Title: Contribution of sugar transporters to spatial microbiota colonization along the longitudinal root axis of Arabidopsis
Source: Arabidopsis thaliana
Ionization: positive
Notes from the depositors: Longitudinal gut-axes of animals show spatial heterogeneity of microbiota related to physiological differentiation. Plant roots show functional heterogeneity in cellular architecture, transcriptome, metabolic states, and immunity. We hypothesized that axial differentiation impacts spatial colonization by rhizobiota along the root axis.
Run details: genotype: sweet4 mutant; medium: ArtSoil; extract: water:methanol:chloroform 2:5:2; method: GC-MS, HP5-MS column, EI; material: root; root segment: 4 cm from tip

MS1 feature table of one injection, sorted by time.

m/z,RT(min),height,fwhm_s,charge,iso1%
249.0,18.24,2.1e3,2,-,-
505.2,18.24,1.4e4,2,1,40
415.1,18.24,1.4e4,2,1,38
267.0,18.24,1.3e4,2,1,24
401.0,18.24,1.1e4,2,1,36
369.1,18.24,1.0e4,2,-,-
327.0,18.24,8.3e3,2,-,-
325.0,18.24,7.8e3,2,1,31
265.0,18.24,6.7e3,2,1,26
399.0,18.24,5.3e3,2,1,36
370.1,18.24,4.9e3,2,-,-
279.0,18.24,4.7e3,2,-,-
339.0,18.24,4.2e3,2,1,38
460.9,18.24,4.1e3,2,1,43
475.0,18.24,4.0e3,2,1,49
489.1,18.24,3.4e3,2,1,51
219.0,18.24,3.4e3,3,-,-
403.0,18.24,3.3e3,2,1,38
371.1,18.24,2.9e3,2,-,-
459.0,18.24,2.6e3,2,-,-
535.0,18.24,2.2e3,2,1,46
384.9,18.24,2.2e3,1,-,-
97.0,18.24,2.1e3,5,-,-
250.9,18.24,1.9e3,2,-,-
491.0,18.24,1.8e3,2,1,45
307.1,18.24,6.1e3,2,-,-
117.0,18.24,5.7e3,4,-,-
206.1,18.24,3.6e3,2,-,-
327.9,18.24,3.2e3,2,-,-
189.0,18.24,2.9e3,3,-,-
328.9,18.24,2.4e3,2,1,30
413.0,18.24,2.1e3,2,-,-
263.0,18.24,1.9e3,2,-,-
205.1,18.25,1.1e4,2,-,-
319.1,18.25,6.1e3,2,1,31
308.1,18.25,2.3e3,2,-,-
84.0,18.25,1.8e3,4,-,-
89.0,18.25,1.8e3,4,-,-
331.1,18.25,1.1e4,2,1,33
103.0,18.25,8.1e3,3,1,13
